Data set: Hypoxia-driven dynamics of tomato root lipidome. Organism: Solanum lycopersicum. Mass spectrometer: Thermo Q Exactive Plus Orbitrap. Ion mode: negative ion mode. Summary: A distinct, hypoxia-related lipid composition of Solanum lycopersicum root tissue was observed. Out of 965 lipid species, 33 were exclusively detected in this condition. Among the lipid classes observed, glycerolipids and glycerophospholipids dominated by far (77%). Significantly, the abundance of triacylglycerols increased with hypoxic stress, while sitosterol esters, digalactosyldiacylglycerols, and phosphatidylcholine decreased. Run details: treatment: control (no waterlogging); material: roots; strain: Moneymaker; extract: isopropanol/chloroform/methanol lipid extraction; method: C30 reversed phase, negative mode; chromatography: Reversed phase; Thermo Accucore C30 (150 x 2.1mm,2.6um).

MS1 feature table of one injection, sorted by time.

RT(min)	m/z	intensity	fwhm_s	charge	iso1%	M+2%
18.79	134.920	8.1e4	37	-	-	-
18.79	333.856	6.7e4	37	-	-	-
18.80	113.925	3.6e5	11	-	-	-
18.81	334.855	6.5e4	42	-	-	-
18.83	127.039	5.4e4	10	-	-	-
18.87	294.950	7.3e4	29	-	-	-
18.87	212.849	6.2e4	22	-	-	-
18.89	112.946	1.4e5	4	-	-	-
18.89	112.980	2.1e5	16	-	-	-
18.90	113.925	2.6e5	3	-	-	-
18.90	158.990	9.6e4	10	-	-	-
18.91	317.006	5.4e4	26	-	-	-
18.93	113.023	2.3e5	3	-	-	-
18.93	112.981	2.1e5	16	-	-	-
18.93	129.054	8.6e4	670	-	-	-
18.96	112.946	1.4e5	5	-	-	-
18.99	113.023	2.1e5	8	-	-	-
18.99	160.934	6.7e4	17	-	-	-
19.01	222.878	3.6e5	98	-	-	-
19.01	113.925	3.6e5	10	-	-	-
19.01	118.923	3.3e5	9	-	-	-
19.01	149.936	3.3e5	40	-	-	-
19.01	220.877	2.4e5	99	-	-	-
19.01	219.878	2.3e5	103	-	-	-
19.01	112.980	1.7e5	10	-	-	-
19.01	224.880	1.6e5	97	-	-	-
19.01	218.877	1.5e5	95	-	-	-
19.01	162.892	1.1e5	79	1	20	14
19.01	197.962	1.1e5	28	-	-	-
19.01	156.894	8.4e4	50	-	-	-
19.01	160.892	8.2e4	23	-	-	-
19.03	133.922	3.0e5	83	1	12	-
19.03	130.928	1.4e5	46	-	-	-
19.03	221.878	1.4e5	97	-	-	-
19.03	228.905	7.3e4	47	-	-	-
19.03	115.915	5.4e4	10	-	-	-
19.04	142.928	3.2e5	34	-	-	-
19.04	216.879	2.1e5	171	-	-	-
19.04	861.642	8.0e4	12	1	32	-
19.04	206.883	6.3e4	26	-	-	-
19.04	115.924	5.6e4	43	-	-	-
19.05	114.933	2.1e5	80	-	-	-
19.05	184.889	6.9e4	104	-	-	-
19.05	856.652	5.9e4	8	1	67	-
19.06	117.918	2.1e5	9	-	-	-
19.06	158.990	1.0e5	4	-	-	-
19.08	113.024	1.1e5	5	-	-	-
19.09	860.639	1.7e5	10	-	-	-
19.09	112.980	1.8e5	8	-	-	-
19.09	826.587	1.1e5	15	1	50	-
19.10	112.946	1.6e5	5	-	-	-
19.11	780.597	2.3e5	14	1	41	12
19.16	712.610	1.2e5	14	-	-	-
19.20	112.980	1.6e5	10	-	-	-
19.20	113.024	1.4e5	2	-	-	-
19.20	148.918	6.1e4	47	-	-	-
19.23	113.925	3.1e5	10	-	-	-
19.23	117.918	1.9e5	3	-	-	-
19.25	699.589	9.6e4	9	1	38	-
19.25	543.478	6.8e4	10	1	47	-
19.26	100.924	2.0e5	13	-	-	-
19.26	782.524	7.5e4	8	1	47	-
19.28	112.980	1.8e5	7	-	-	-
19.28	112.946	1.6e5	4	-	-	-
19.28	636.593	5.7e4	10	-	-	-
19.34	134.893	3.6e5	17	-	-	-
19.34	112.980	1.8e5	9	-	-	-
19.34	158.990	1.0e5	20	-	-	-
19.36	130.928	1.4e5	5	-	-	-
19.37	113.925	3.8e5	9	-	-	-
19.37	142.928	3.5e5	18	-	-	-
19.37	868.607	2.4e5	17	1	54	-
19.37	117.918	2.3e5	21	-	-	-
19.37	100.924	2.2e5	16	-	-	-
19.37	113.023	2.2e5	3	-	-	-
19.37	101.932	2.0e5	44	-	-	-
19.37	131.914	1.6e5	46	-	-	-
19.37	956.665	1.2e5	14	1	59	21
19.37	236.930	6.3e4	21	-	-	-
19.37	115.959	5.4e4	12	-	-	-
19.39	768.597	1.0e5	7	1	48	15
19.39	814.587	5.7e4	8	1	65	-
19.39	700.611	5.6e4	9	1	49	-
19.41	113.024	2.0e5	5	-	-	-
19.41	112.981	1.6e5	7	-	-	-
19.42	159.978	3.1e5	135	-	-	-
19.42	160.973	2.9e5	129	-	-	-
19.42	114.933	2.2e5	30	-	-	-
19.42	134.920	9.4e4	23	-	-	-
19.42	158.981	6.2e4	8	-	-	-
19.44	880.639	1.0e5	10	1	43	-
19.44	158.967	5.8e4	12	-	-	-
19.45	112.945	1.8e5	10	-	-	-
19.45	113.022	1.2e5	3	-	-	-
19.45	101.940	6.6e4	41	-	-	-
19.47	879.635	1.8e5	10	-	-	-
19.47	130.928	1.4e5	13	-	-	-
19.47	898.654	9.1e4	11	1	66	23
19.48	121.028	1.5e5	248	-	-	-
19.48	176.912	1.1e5	3	-	-	-
19.48	434.372	9.0e4	14	-	-	-
19.51	112.980	1.7e5	8	-	-	-
19.52	113.023	2.0e5	1	-	-	-
19.55	712.610	2.6e5	9	1	41	11
19.56	780.597	3.4e5	11	1	42	14
19.56	826.587	2.1e5	9	1	55	21
19.56	112.981	1.8e5	4	-	-	-
19.56	870.622	1.4e5	9	1	42	20
19.56	853.620	7.1e4	9	1	70	34
19.58	113.023	1.9e5	6	-	-	-
19.59	112.946	1.7e5	5	-	-	-
19.63	299.919	5.7e4	40	-	-	-
19.64	231.931	2.4e5	54	-	-	-
19.64	772.586	2.1e5	9	1	50	13
19.64	158.990	1.3e5	21	-	-	-
19.65	257.908	7.8e4	33	-	-	-
19.66	810.602	8.0e4	9	1	64	-
19.72	112.946	1.2e5	2	-	-	-
19.73	248.960	3.4e5	16	-	-	-
19.73	112.945	1.8e5	2	-	-	-
19.74	685.614	1.2e5	14	-	-	-
19.74	113.024	8.9e4	3	-	-	-
19.77	113.023	2.3e5	14	-	-	-
19.77	146.922	9.2e4	8	-	-	-
19.80	113.925	2.2e5	5	-	-	-
19.81	527.447	2.0e5	8	1	34	6
19.86	872.683	2.1e5	10	1	62	20
19.86	940.670	6.7e4	8	1	48	-
19.86	188.887	6.6e4	28	-	-	-
19.87	112.980	1.9e5	19	-	-	-
19.89	867.636	1.2e5	10	1	63	-
19.92	142.928	3.2e5	25	1	3	13
19.92	118.923	3.2e5	9	-	-	-
19.92	130.928	1.3e5	8	-	-	-
19.92	197.962	9.1e4	40	-	-	-
19.92	210.916	9.0e4	23	-	-	-
19.92	798.602	8.7e4	9	1	37	-
19.92	336.856	7.6e4	20	-	-	-
19.94	117.918	2.2e5	17	-	-	-
19.94	112.946	1.8e5	6	-	-	-
19.94	131.914	1.7e5	12	-	-	-
19.94	190.887	1.0e5	26	-	-	-
19.94	161.893	5.5e4	18	-	-	-
19.95	133.922	2.9e5	13	-	-	-
19.95	114.933	2.2e5	25	-	-	-
19.96	902.694	3.8e5	13	1	50	16
19.96	159.978	3.1e5	26	-	-	-
19.96	101.932	2.4e5	13	-	-	-
19.96	112.981	2.1e5	16	-	-	-
19.96	679.567	6.2e4	10	1	47	-
19.96	204.940	5.9e4	27	-	-	-
19.96	294.950	5.6e4	25	-	-	-
19.98	970.681	6.8e4	12	1	49	23
19.98	113.023	2.2e5	6	-	-	-
19.98	118.935	7.5e4	27	-	-	-
19.98	101.940	5.9e4	17	-	-	-
20.00	765.606	1.7e5	10	-	-	-
20.02	764.602	3.6e5	10	-	-	-
20.02	149.936	3.5e5	77	-	-	-
20.02	696.615	2.6e5	10	1	54	17
20.02	112.980	1.9e5	13	-	-	-
20.02	112.945	1.7e5	7	-	-	-
20.02	824.618	7.6e4	8	1	47	-
20.03	213.910	1.5e5	24	-	-	-
20.03	118.925	1.3e5	12	-	-	-
20.03	117.924	7.3e4	26	-	-	-
20.03	766.609	5.8e4	10	-	-	-
20.04	112.988	2.2e5	426	-	-	-
20.04	160.917	1.8e5	24	-	-	-
20.04	160.892	8.3e4	27	-	-	-
20.04	115.924	5.8e4	18	-	-	-
20.04	547.362	5.5e4	22	-	-	-
20.08	134.893	3.0e5	21	-	-	-
20.08	133.922	2.9e5	14	-	-	-
20.08	160.973	2.7e5	27	-	-	-
20.08	100.924	2.0e5	9	-	-	-
20.08	101.923	6.0e4	25	-	-	-
20.09	118.923	3.2e5	11	-	-	-
20.09	101.932	2.1e5	12	1	8	7
20.09	102.930	7.2e4	20	-	-	-
20.09	259.901	7.1e4	17	-	-	-
20.11	113.925	3.5e5	20	-	-	-
20.11	258.901	2.4e5	21	-	-	-
20.11	113.023	2.2e5	10	-	-	-
20.11	117.918	2.1e5	7	-	-	-
20.11	130.928	1.4e5	10	-	-	-
20.11	200.858	9.9e4	19	-	-	-
20.11	136.890	9.5e4	19	-	-	-
20.12	156.980	4.6e5	27	-	-	-
20.12	134.920	7.9e4	21	-	-	-
20.12	794.613	7.4e4	10	-	-	-
20.12	782.612	5.6e4	8	1	48	-
20.14	112.944	1.4e5	6	-	-	-
20.14	985.647	5.8e4	9	-	-	-
20.15	158.990	1.1e5	32	-	-	-
20.17	112.946	1.8e5	11	-	-	-
20.17	112.980	1.8e5	15	-	-	-
20.17	112.980	1.5e5	9	-	-	-
20.17	938.655	1.3e5	9	1	57	-
20.17	984.645	9.4e4	8	-	-	-
